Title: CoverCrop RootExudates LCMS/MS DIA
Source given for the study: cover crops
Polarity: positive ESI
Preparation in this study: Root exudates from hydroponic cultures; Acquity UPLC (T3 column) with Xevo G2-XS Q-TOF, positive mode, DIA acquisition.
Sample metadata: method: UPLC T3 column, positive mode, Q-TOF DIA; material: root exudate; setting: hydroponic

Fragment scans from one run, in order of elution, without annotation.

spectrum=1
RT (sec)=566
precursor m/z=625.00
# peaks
84.960 (345), 201.046 (399), 264.233 (360), 276.232 (305), 279.094 (458), 296.258 (503), 319.225 (298), 357.147 (499),
365.136 (801), 394.330 (359), 401.287 (855), 415.210 (538), 457.219 (589), 611.303 (999)

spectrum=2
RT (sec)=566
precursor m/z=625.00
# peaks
84.960 (418), 201.047 (472), 264.233 (373), 276.233 (344), 279.093 (472), 296.258 (685), 319.226 (372), 357.147 (438),
365.136 (925), 401.286 (807), 415.210 (433), 457.219 (500), 611.303 (999), 612.307 (265)

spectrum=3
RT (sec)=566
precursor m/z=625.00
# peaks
84.960 (330), 201.046 (334), 264.233 (295), 276.232 (280), 279.093 (388), 296.258 (566), 319.225 (229), 357.148 (286),
365.136 (999), 394.202 (262), 401.287 (519), 457.220 (326), 611.304 (743), 612.308 (213)

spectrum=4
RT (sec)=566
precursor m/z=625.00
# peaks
84.960 (235), 201.047 (286), 264.232 (198), 276.233 (187), 279.093 (294), 296.258 (357), 319.225 (166), 357.148 (156),
365.136 (999), 366.139 (208), 394.200 (173), 401.287 (299), 457.220 (212), 611.305 (434)

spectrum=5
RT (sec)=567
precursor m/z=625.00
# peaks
84.960 (152), 201.047 (175), 264.232 (148), 276.233 (139), 279.093 (185), 296.258 (249), 319.224 (116), 357.146 (101),
365.136 (999), 366.139 (188), 394.200 (110), 401.287 (236), 457.220 (179), 611.304 (277)

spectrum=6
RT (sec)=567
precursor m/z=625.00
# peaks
84.960 (130), 201.047 (150), 264.233 (114), 276.233 (123), 279.094 (146), 296.258 (164), 319.224 (95), 365.137 (999),
366.140 (210), 394.201 (88), 401.287 (177), 457.220 (174), 578.499 (126), 611.305 (186)

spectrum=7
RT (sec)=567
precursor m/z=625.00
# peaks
84.960 (126), 201.047 (132), 264.233 (96), 276.233 (99), 279.094 (141), 296.257 (123), 319.225 (90), 365.136 (999),
366.141 (213), 401.287 (163), 445.313 (123), 457.220 (154), 578.500 (150), 611.304 (153)

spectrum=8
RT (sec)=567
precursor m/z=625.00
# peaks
84.960 (104), 201.047 (117), 264.233 (97), 276.232 (90), 279.094 (131), 296.255 (84), 319.224 (79), 365.136 (999),
366.140 (191), 401.287 (135), 445.313 (161), 457.220 (162), 578.500 (157), 611.304 (142)

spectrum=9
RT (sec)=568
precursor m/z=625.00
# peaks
84.960 (115), 201.047 (119), 264.233 (98), 276.233 (83), 279.095 (132), 319.225 (87), 365.136 (999), 366.140 (206),
401.288 (119), 445.314 (214), 457.220 (159), 578.500 (177), 611.304 (121), 622.526 (124)

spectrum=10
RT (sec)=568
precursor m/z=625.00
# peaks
84.960 (120), 201.047 (135), 264.233 (98), 276.233 (107), 279.094 (150), 365.136 (999), 366.140 (198), 377.186 (109),
401.288 (104), 445.314 (266), 457.220 (172), 578.500 (197), 611.304 (153), 622.526 (175)

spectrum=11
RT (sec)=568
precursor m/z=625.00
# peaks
84.960 (152), 201.047 (154), 264.233 (139), 276.233 (144), 279.094 (185), 319.226 (124), 365.137 (999), 366.140 (195),
377.185 (153), 445.314 (315), 457.220 (244), 578.500 (215), 611.305 (176), 622.527 (226)

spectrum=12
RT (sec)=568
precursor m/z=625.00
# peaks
84.960 (207), 201.046 (213), 264.233 (167), 276.233 (179), 279.094 (269), 357.148 (223), 365.137 (999), 366.140 (192),
377.186 (185), 445.314 (375), 457.220 (338), 578.500 (242), 611.304 (232), 622.525 (314)

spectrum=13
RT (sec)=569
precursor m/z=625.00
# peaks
84.960 (319), 201.047 (418), 264.233 (272), 276.233 (283), 279.094 (388), 319.225 (254), 357.147 (461), 365.137 (999),
377.186 (247), 445.314 (504), 457.220 (623), 578.498 (286), 611.305 (347), 622.525 (463)

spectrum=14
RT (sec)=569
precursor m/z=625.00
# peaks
84.960 (444), 201.046 (530), 264.233 (394), 276.233 (364), 279.094 (570), 319.225 (348), 320.221 (291), 351.131 (392),
357.148 (932), 365.137 (862), 445.314 (697), 457.220 (999), 611.304 (404), 622.526 (611)

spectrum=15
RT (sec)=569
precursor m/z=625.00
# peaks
84.960 (332), 201.047 (463), 264.233 (288), 276.233 (337), 279.094 (473), 319.225 (271), 351.131 (482), 357.148 (999),
365.137 (340), 445.314 (500), 457.220 (723), 489.340 (266), 611.305 (252), 622.525 (396)

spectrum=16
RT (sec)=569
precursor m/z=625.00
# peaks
84.960 (302), 201.047 (399), 264.234 (261), 276.233 (280), 279.094 (434), 319.225 (245), 351.131 (497), 357.147 (999),
358.151 (164), 445.315 (472), 457.220 (554), 489.340 (366), 611.305 (165), 622.527 (302)

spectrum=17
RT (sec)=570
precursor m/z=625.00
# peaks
84.960 (215), 100.076 (129), 201.047 (255), 264.232 (208), 276.233 (213), 279.094 (284), 319.225 (194), 351.130 (465),
357.147 (999), 358.151 (159), 445.313 (297), 457.220 (317), 489.340 (410), 622.525 (219)

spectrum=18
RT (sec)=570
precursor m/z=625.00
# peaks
84.960 (204), 119.086 (115), 201.047 (261), 264.233 (184), 276.232 (209), 279.094 (250), 319.225 (173), 351.131 (491),
357.148 (999), 358.150 (164), 445.313 (237), 457.221 (190), 489.340 (409), 622.527 (214)

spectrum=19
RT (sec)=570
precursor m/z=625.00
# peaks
84.960 (174), 100.076 (100), 201.047 (291), 264.233 (149), 276.232 (191), 279.094 (319), 319.225 (163), 351.130 (492),
357.147 (999), 358.152 (172), 445.315 (162), 457.221 (127), 489.340 (388), 622.526 (185)

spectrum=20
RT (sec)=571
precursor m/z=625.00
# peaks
84.960 (176), 201.047 (202), 264.234 (155), 276.233 (179), 279.094 (206), 319.225 (149), 342.374 (170), 351.131 (503),
357.148 (999), 358.151 (173), 361.236 (173), 489.340 (313), 539.282 (110), 622.525 (144)

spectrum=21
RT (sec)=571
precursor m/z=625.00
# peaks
84.960 (164), 100.076 (101), 201.047 (199), 264.233 (141), 276.233 (174), 279.094 (220), 319.224 (149), 342.373 (247),
351.131 (522), 357.148 (999), 358.152 (146), 361.235 (230), 457.222 (109), 489.341 (280)

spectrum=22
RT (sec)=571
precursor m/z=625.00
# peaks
84.960 (189), 201.047 (239), 264.233 (180), 276.233 (200), 279.094 (239), 319.225 (152), 342.374 (340), 351.131 (543),
357.147 (999), 358.151 (162), 361.235 (342), 457.222 (160), 489.340 (276), 533.367 (153)

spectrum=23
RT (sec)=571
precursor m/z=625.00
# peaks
84.960 (181), 201.047 (287), 264.233 (168), 276.233 (199), 279.094 (307), 319.225 (166), 342.373 (368), 351.130 (516),
357.147 (999), 361.235 (372), 377.186 (198), 457.220 (219), 489.340 (252), 533.367 (264)

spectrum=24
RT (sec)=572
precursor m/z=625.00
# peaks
84.960 (209), 201.047 (255), 264.233 (198), 276.233 (209), 279.094 (294), 342.373 (359), 351.131 (481), 357.147 (999),
358.152 (185), 361.235 (399), 377.186 (309), 457.220 (284), 489.341 (255), 533.367 (327)

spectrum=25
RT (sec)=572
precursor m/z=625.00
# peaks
84.960 (254), 201.048 (280), 264.233 (201), 276.233 (203), 279.094 (291), 319.225 (183), 342.374 (324), 351.132 (526),
357.148 (999), 361.235 (366), 377.187 (419), 457.221 (385), 489.340 (222), 533.367 (468)

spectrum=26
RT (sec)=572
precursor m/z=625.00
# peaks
84.960 (246), 201.047 (326), 264.232 (227), 276.233 (242), 279.094 (356), 319.224 (219), 342.373 (215), 351.131 (440),
357.148 (999), 361.235 (263), 377.186 (521), 457.220 (365), 489.340 (205), 533.366 (497)

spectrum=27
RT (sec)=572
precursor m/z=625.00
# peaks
84.960 (282), 201.047 (396), 264.232 (248), 276.233 (263), 279.094 (363), 319.224 (241), 351.131 (471), 357.147 (999),
361.235 (215), 377.186 (553), 457.221 (426), 489.340 (178), 533.367 (538), 539.283 (208)

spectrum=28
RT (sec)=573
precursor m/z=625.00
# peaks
84.960 (321), 201.047 (378), 264.233 (322), 276.233 (294), 279.094 (392), 319.225 (315), 335.126 (348), 351.131 (439),
357.148 (999), 377.187 (574), 457.220 (400), 533.366 (508), 539.284 (279), 577.392 (295)

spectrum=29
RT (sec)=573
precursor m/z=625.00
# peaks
84.960 (437), 91.055 (331), 201.047 (558), 276.233 (356), 279.094 (553), 319.224 (358), 335.126 (726), 351.131 (393),
357.148 (999), 377.186 (608), 457.220 (419), 533.366 (524), 539.282 (363), 577.393 (561)

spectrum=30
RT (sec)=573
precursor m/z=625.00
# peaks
84.960 (407), 91.055 (410), 201.047 (477), 264.233 (330), 276.233 (333), 279.094 (495), 319.225 (354), 335.126 (999),
351.131 (343), 357.147 (780), 377.186 (593), 533.366 (447), 539.284 (425), 577.393 (676)

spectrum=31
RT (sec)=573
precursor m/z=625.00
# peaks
84.960 (328), 91.055 (380), 201.047 (383), 264.233 (288), 276.233 (279), 279.093 (468), 319.224 (284), 335.126 (999),
357.147 (500), 377.185 (447), 415.209 (402), 533.368 (308), 539.284 (365), 577.393 (647)

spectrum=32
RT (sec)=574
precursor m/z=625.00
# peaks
84.960 (315), 91.055 (356), 201.047 (313), 264.233 (239), 276.233 (279), 279.094 (357), 311.295 (366), 319.225 (265),
335.126 (999), 357.148 (413), 377.186 (414), 415.209 (457), 539.282 (296), 577.392 (602)

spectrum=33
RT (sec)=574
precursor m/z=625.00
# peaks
84.960 (218), 91.054 (255), 201.047 (301), 279.094 (321), 311.295 (999), 319.225 (237), 335.126 (752), 357.148 (268),
377.185 (299), 405.262 (300), 415.209 (470), 430.390 (295), 539.284 (229), 577.393 (406)

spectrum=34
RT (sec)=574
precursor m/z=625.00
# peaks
84.960 (109), 201.047 (143), 279.094 (140), 311.295 (999), 312.298 (189), 319.225 (127), 335.127 (272), 377.186 (115),
405.262 (206), 415.210 (206), 430.390 (315), 515.261 (126), 577.392 (165), 621.419 (139)

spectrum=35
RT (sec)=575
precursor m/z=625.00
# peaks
84.960 (66), 201.047 (90), 279.095 (104), 311.295 (999), 312.298 (206), 319.225 (83), 335.126 (117), 405.262 (142),
415.210 (120), 430.390 (329), 431.393 (88), 515.262 (109), 577.392 (84), 621.418 (108)

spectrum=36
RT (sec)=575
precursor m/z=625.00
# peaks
84.960 (56), 201.047 (69), 279.094 (63), 311.295 (999), 312.298 (201), 319.224 (67), 335.125 (45), 405.262 (115),
415.209 (72), 430.390 (320), 431.393 (86), 515.262 (108), 577.392 (55), 621.418 (100)

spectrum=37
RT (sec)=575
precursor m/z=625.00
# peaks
84.960 (55), 201.047 (61), 264.233 (41), 279.094 (64), 311.295 (999), 312.299 (203), 319.225 (67), 405.261 (96),
415.210 (54), 430.390 (330), 431.393 (85), 515.262 (109), 577.392 (41), 621.419 (99)

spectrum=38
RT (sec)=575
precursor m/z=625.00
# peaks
84.960 (63), 201.047 (61), 276.233 (48), 279.094 (69), 311.295 (999), 312.298 (205), 319.225 (83), 405.262 (87),
421.233 (52), 430.389 (323), 431.393 (92), 515.263 (122), 539.283 (43), 621.418 (111)

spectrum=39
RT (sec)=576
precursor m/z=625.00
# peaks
84.960 (84), 201.047 (90), 264.233 (69), 276.233 (65), 279.094 (96), 311.295 (999), 312.298 (196), 319.224 (109),
405.263 (75), 421.234 (170), 430.389 (330), 431.393 (93), 515.262 (126), 621.419 (105)

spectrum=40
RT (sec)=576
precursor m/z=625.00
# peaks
84.960 (135), 201.047 (136), 264.233 (102), 276.234 (102), 279.095 (155), 311.295 (999), 312.299 (196), 319.225 (184),
321.145 (121), 421.234 (539), 422.237 (99), 430.390 (344), 515.263 (161), 621.420 (158)

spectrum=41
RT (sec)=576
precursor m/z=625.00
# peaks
84.960 (132), 146.982 (112), 201.048 (146), 279.094 (148), 311.295 (557), 312.298 (102), 319.225 (170), 321.144 (211),
415.210 (104), 421.233 (999), 422.237 (176), 430.390 (192), 515.263 (120), 621.419 (125)

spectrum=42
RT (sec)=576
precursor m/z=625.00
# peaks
84.960 (76), 146.982 (116), 201.047 (93), 264.232 (64), 279.094 (90), 311.296 (200), 319.225 (108), 321.144 (228),
394.329 (73), 415.210 (95), 421.233 (999), 422.237 (192), 430.389 (65), 515.261 (83)

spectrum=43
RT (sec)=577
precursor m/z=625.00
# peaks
84.960 (62), 146.982 (118), 201.046 (65), 221.056 (53), 279.094 (76), 311.295 (71), 319.224 (76), 321.144 (224),
394.330 (82), 415.210 (110), 421.233 (999), 422.236 (191), 449.288 (64), 515.262 (67)

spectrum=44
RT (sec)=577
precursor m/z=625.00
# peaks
84.960 (52), 146.982 (119), 201.047 (58), 221.055 (57), 279.094 (58), 319.224 (60), 321.145 (233), 394.330 (94),
415.209 (127), 421.233 (999), 422.237 (188), 449.288 (77), 515.262 (77), 539.283 (41)

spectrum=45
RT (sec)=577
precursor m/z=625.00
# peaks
84.960 (55), 146.982 (119), 201.047 (56), 221.056 (53), 279.094 (65), 319.225 (54), 321.144 (223), 394.329 (100),
415.209 (158), 421.233 (999), 422.237 (186), 449.288 (92), 515.262 (95), 539.284 (45)

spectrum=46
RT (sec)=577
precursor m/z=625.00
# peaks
84.960 (58), 146.982 (117), 201.047 (68), 221.055 (51), 279.094 (69), 319.225 (55), 321.144 (218), 394.329 (105),
415.210 (212), 416.214 (51), 421.233 (999), 422.237 (191), 449.288 (104), 515.261 (101)

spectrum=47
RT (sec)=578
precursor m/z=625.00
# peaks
84.960 (83), 146.982 (108), 201.047 (99), 276.233 (71), 279.094 (103), 301.142 (70), 321.144 (224), 394.329 (125),
415.210 (299), 421.233 (999), 422.237 (169), 449.289 (134), 515.262 (129), 539.283 (69)

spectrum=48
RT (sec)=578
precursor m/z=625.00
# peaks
84.960 (123), 146.982 (112), 201.047 (162), 279.094 (173), 301.142 (214), 321.144 (220), 360.363 (160), 394.330 (129),
415.210 (455), 416.212 (103), 421.233 (999), 422.237 (165), 449.288 (160), 515.262 (138)

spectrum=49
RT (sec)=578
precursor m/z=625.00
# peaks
84.960 (241), 91.055 (181), 149.024 (167), 201.047 (251), 268.300 (201), 279.094 (277), 301.141 (669), 319.224 (168),
321.144 (221), 360.363 (653), 415.209 (703), 421.233 (999), 422.237 (175), 515.261 (208)

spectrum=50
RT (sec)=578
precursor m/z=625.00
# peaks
84.960 (244), 91.054 (248), 149.023 (248), 201.047 (312), 268.301 (306), 279.094 (277), 301.142 (993), 302.145 (165),
360.363 (999), 361.366 (239), 415.209 (579), 421.233 (501), 493.315 (186), 539.281 (164)

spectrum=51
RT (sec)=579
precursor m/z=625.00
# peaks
84.960 (172), 91.054 (210), 149.024 (244), 201.047 (225), 268.300 (288), 279.094 (231), 301.142 (999), 302.145 (169),
360.363 (948), 361.366 (230), 415.209 (285), 421.233 (182), 493.314 (227), 539.284 (163)

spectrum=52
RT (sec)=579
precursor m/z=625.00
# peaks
84.960 (171), 91.055 (190), 149.023 (257), 201.046 (188), 261.044 (136), 268.301 (264), 279.094 (191), 301.141 (999),
302.145 (156), 360.363 (829), 361.367 (219), 415.210 (181), 493.313 (293), 539.282 (160)

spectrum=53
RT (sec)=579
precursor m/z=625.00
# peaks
84.960 (166), 91.054 (159), 149.024 (229), 201.047 (206), 261.044 (126), 268.300 (203), 279.094 (193), 301.141 (999),
302.145 (161), 360.363 (710), 361.366 (181), 415.209 (114), 493.313 (301), 539.283 (176)

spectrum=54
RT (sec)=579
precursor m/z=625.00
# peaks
84.960 (165), 91.055 (147), 149.023 (264), 201.047 (227), 268.300 (180), 276.232 (132), 279.094 (280), 301.141 (999),
302.145 (156), 319.225 (141), 360.362 (599), 361.367 (129), 493.313 (355), 539.284 (247)

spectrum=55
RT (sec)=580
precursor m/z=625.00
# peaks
84.960 (224), 149.023 (282), 201.047 (284), 264.233 (144), 276.234 (154), 279.093 (298), 301.141 (999), 302.145 (154),
311.294 (157), 319.225 (150), 360.363 (444), 493.314 (382), 515.261 (264), 539.283 (372)

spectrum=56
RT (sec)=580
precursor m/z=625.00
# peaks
84.960 (249), 149.024 (279), 201.048 (333), 276.233 (170), 279.094 (373), 301.142 (999), 302.145 (159), 311.295 (224),
319.224 (167), 360.364 (281), 493.315 (283), 515.263 (433), 537.341 (184), 539.284 (420)

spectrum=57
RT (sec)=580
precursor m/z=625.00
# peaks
84.960 (246), 149.024 (310), 201.047 (281), 279.094 (306), 301.142 (999), 311.295 (329), 319.224 (170), 360.363 (180),
415.209 (198), 493.313 (175), 515.261 (683), 516.265 (171), 537.340 (353), 539.282 (450)

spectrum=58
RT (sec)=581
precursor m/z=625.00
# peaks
84.960 (227), 149.023 (335), 201.047 (239), 276.233 (151), 279.094 (301), 301.141 (999), 302.144 (164), 311.294 (363),
319.224 (171), 415.209 (172), 515.263 (809), 516.265 (204), 537.339 (394), 539.283 (441)

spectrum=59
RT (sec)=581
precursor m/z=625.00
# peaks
84.960 (202), 149.024 (389), 201.046 (210), 261.044 (156), 279.093 (219), 301.141 (999), 302.145 (155), 311.295 (306),
312.363 (139), 415.210 (160), 515.261 (884), 516.266 (202), 537.340 (404), 539.283 (371)

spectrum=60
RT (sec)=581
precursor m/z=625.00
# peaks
84.960 (170), 149.024 (378), 201.047 (188), 261.044 (164), 279.094 (211), 301.141 (999), 302.145 (167), 311.295 (312),
312.363 (245), 415.210 (130), 515.262 (830), 516.265 (215), 537.339 (320), 539.284 (329)

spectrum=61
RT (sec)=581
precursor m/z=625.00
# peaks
84.960 (157), 149.024 (347), 201.047 (193), 261.044 (146), 279.094 (205), 301.142 (999), 302.145 (163), 311.295 (266),
312.363 (347), 515.262 (709), 516.266 (203), 537.339 (247), 539.282 (280), 581.366 (146)

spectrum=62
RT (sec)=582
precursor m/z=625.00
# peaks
84.961 (184), 149.024 (359), 201.047 (188), 261.045 (162), 279.094 (211), 301.142 (999), 311.295 (266), 312.363 (539),
383.205 (255), 515.262 (701), 516.266 (192), 537.341 (204), 539.283 (313), 581.366 (257)

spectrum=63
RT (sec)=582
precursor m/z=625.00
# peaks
84.960 (180), 149.024 (348), 201.047 (232), 261.045 (165), 279.094 (256), 301.142 (999), 302.145 (154), 311.295 (273),
312.363 (728), 383.205 (571), 515.262 (694), 516.267 (195), 539.283 (379), 581.366 (405)

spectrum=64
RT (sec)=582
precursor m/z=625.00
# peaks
84.960 (167), 149.024 (228), 201.048 (203), 279.094 (203), 301.142 (575), 311.295 (222), 312.363 (636), 313.367 (135),
383.205 (999), 384.209 (188), 515.262 (550), 516.266 (135), 539.284 (337), 581.366 (350)

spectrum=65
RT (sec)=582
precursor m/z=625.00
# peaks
84.960 (88), 201.047 (98), 279.094 (112), 301.142 (208), 311.296 (106), 312.363 (308), 327.142 (139), 383.204 (999),
384.208 (192), 515.262 (291), 516.266 (81), 520.321 (75), 539.283 (170), 581.366 (189)

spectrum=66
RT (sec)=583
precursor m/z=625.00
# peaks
84.960 (46), 201.047 (57), 279.094 (63), 281.052 (84), 301.142 (65), 311.295 (47), 312.363 (145), 327.142 (114),
383.204 (999), 384.208 (188), 515.262 (169), 520.322 (47), 539.283 (81), 581.365 (77)

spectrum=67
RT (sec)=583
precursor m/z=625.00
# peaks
201.047 (34), 267.121 (34), 279.094 (35), 281.052 (89), 312.363 (69), 327.142 (99), 383.205 (999), 383.403 (32),
384.208 (190), 515.262 (105), 520.323 (30), 539.283 (39), 581.365 (33)

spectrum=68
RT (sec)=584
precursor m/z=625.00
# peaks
267.121 (41), 281.051 (86), 327.142 (102), 383.204 (999), 384.209 (201), 515.262 (35)

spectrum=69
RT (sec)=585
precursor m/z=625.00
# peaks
228.233 (130), 267.121 (34), 327.142 (73), 383.204 (999), 383.402 (34), 384.207 (188), 515.262 (32), 539.283 (35)

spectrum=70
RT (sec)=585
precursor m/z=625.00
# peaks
84.960 (46), 201.046 (49), 228.232 (237), 229.236 (34), 267.121 (34), 279.093 (51), 319.224 (30), 327.142 (70),
383.204 (999), 384.207 (188), 515.262 (62), 539.282 (57)

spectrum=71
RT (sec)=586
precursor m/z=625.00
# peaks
84.960 (87), 98.962 (49), 100.076 (51), 201.047 (106), 228.233 (406), 229.236 (52), 279.094 (116), 319.225 (65),
327.142 (68), 371.163 (47), 383.204 (999), 384.207 (182), 515.262 (117), 539.283 (102)

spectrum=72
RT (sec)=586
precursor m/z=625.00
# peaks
84.960 (181), 98.961 (113), 100.076 (104), 201.047 (261), 228.232 (681), 276.233 (99), 279.094 (296), 319.224 (160),
371.163 (103), 383.204 (999), 384.207 (182), 515.262 (245), 539.284 (206), 601.298 (117)

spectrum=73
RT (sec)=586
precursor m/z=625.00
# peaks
84.960 (456), 98.962 (264), 100.076 (249), 201.047 (519), 228.232 (999), 279.094 (602), 301.077 (249), 319.224 (384),
371.163 (232), 383.204 (899), 399.180 (269), 515.262 (513), 539.283 (341), 601.299 (290)

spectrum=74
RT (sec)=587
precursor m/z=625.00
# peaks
84.960 (780), 98.962 (517), 100.075 (368), 201.047 (956), 228.233 (963), 279.094 (999), 301.075 (373), 319.225 (594),
371.164 (478), 383.204 (779), 399.180 (629), 515.262 (813), 539.281 (463), 601.299 (403)

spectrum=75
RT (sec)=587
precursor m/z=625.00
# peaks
84.960 (793), 98.962 (477), 100.076 (428), 201.046 (946), 228.232 (520), 279.094 (999), 301.074 (388), 319.224 (610),
321.240 (381), 371.163 (409), 399.179 (702), 515.261 (922), 539.283 (476), 601.300 (424)

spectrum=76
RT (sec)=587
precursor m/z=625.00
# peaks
84.960 (640), 98.962 (380), 100.076 (351), 201.047 (746), 276.233 (304), 279.094 (940), 301.076 (398), 319.224 (533),
353.209 (608), 371.163 (332), 399.181 (662), 515.263 (999), 539.285 (366), 601.299 (348)

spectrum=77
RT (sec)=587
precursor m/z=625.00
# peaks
84.960 (589), 98.962 (366), 100.075 (321), 201.047 (645), 279.095 (719), 301.076 (262), 319.225 (445), 321.240 (234),
353.209 (730), 371.164 (277), 399.180 (583), 515.262 (999), 516.266 (259), 539.282 (289)

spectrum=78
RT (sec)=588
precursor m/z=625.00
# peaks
84.960 (494), 98.962 (281), 100.076 (260), 201.047 (635), 279.093 (647), 301.076 (214), 319.224 (390), 321.240 (223),
353.209 (777), 371.164 (216), 399.179 (566), 515.262 (999), 516.264 (242), 539.284 (241)

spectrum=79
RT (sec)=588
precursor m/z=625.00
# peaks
84.960 (533), 98.962 (330), 100.076 (306), 201.046 (687), 279.094 (696), 301.077 (297), 319.223 (412), 321.240 (237),
353.209 (999), 371.163 (247), 399.180 (632), 515.262 (941), 516.266 (240), 539.282 (240)

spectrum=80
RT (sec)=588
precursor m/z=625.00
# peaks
84.960 (455), 98.962 (327), 100.076 (302), 201.047 (648), 278.247 (250), 279.094 (703), 301.076 (276), 319.224 (466),
353.209 (925), 399.178 (572), 456.268 (282), 515.261 (999), 516.268 (288), 539.283 (236)

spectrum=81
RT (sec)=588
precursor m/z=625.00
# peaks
84.960 (693), 98.962 (407), 100.076 (363), 201.047 (852), 278.248 (293), 279.094 (861), 301.076 (289), 319.225 (535),
321.240 (319), 353.209 (935), 371.162 (327), 399.178 (618), 411.093 (310), 515.262 (999)

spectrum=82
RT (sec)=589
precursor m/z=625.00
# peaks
84.960 (609), 98.962 (409), 100.076 (431), 201.047 (742), 279.095 (999), 301.076 (319), 319.225 (565), 321.240 (339),
353.209 (697), 371.163 (328), 399.180 (519), 411.093 (546), 478.282 (309), 515.261 (901)

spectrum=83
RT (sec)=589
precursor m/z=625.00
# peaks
84.960 (610), 98.962 (420), 100.076 (336), 201.047 (751), 279.095 (892), 301.076 (327), 319.225 (528), 321.240 (344),
353.210 (453), 371.164 (379), 377.186 (478), 399.180 (466), 411.095 (999), 515.262 (924)

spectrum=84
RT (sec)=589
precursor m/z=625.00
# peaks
84.960 (346), 98.962 (244), 100.076 (202), 201.047 (436), 279.094 (447), 281.052 (192), 319.224 (297), 321.241 (195),
371.164 (175), 377.185 (394), 411.094 (999), 412.095 (330), 413.093 (210), 515.261 (630)

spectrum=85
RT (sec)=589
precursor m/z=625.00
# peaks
84.960 (238), 98.962 (178), 100.076 (142), 201.047 (359), 279.094 (310), 281.052 (200), 319.224 (229), 321.241 (174),
377.185 (392), 379.183 (138), 411.094 (999), 412.095 (370), 413.091 (200), 515.261 (540)

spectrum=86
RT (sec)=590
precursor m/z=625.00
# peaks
84.960 (221), 98.962 (145), 201.047 (281), 207.033 (148), 279.094 (274), 281.051 (193), 319.225 (189), 321.241 (144),
377.185 (415), 379.182 (134), 411.094 (999), 412.095 (362), 413.092 (232), 515.261 (521)

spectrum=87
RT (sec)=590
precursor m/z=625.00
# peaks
84.960 (182), 98.962 (132), 172.170 (215), 201.046 (218), 207.033 (137), 279.093 (236), 281.052 (184), 319.225 (166),
377.186 (434), 379.183 (129), 411.094 (999), 412.095 (357), 413.092 (240), 515.262 (457)

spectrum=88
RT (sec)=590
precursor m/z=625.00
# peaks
84.960 (171), 172.170 (450), 201.046 (243), 207.033 (139), 254.248 (151), 279.093 (225), 281.051 (191), 319.224 (156),
377.185 (461), 379.183 (151), 411.093 (999), 412.094 (356), 413.091 (205), 515.261 (373)

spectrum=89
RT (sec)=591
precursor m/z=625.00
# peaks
84.960 (195), 172.170 (999), 201.047 (307), 254.248 (295), 279.094 (327), 281.052 (170), 319.225 (169), 376.294 (230),
377.186 (454), 379.184 (152), 411.094 (927), 412.095 (357), 413.093 (206), 515.262 (290)

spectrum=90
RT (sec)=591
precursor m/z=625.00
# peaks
84.960 (166), 98.962 (130), 172.170 (999), 201.047 (219), 254.248 (343), 279.094 (200), 281.051 (119), 319.225 (166),
376.294 (262), 377.187 (355), 411.094 (777), 412.095 (265), 413.092 (168), 515.263 (217)

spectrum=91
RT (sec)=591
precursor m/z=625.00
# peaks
84.960 (177), 98.962 (139), 172.170 (999), 201.046 (279), 254.249 (370), 279.094 (254), 281.051 (115), 319.225 (182),
376.293 (298), 377.186 (284), 411.094 (651), 412.095 (236), 413.092 (138), 515.262 (198)
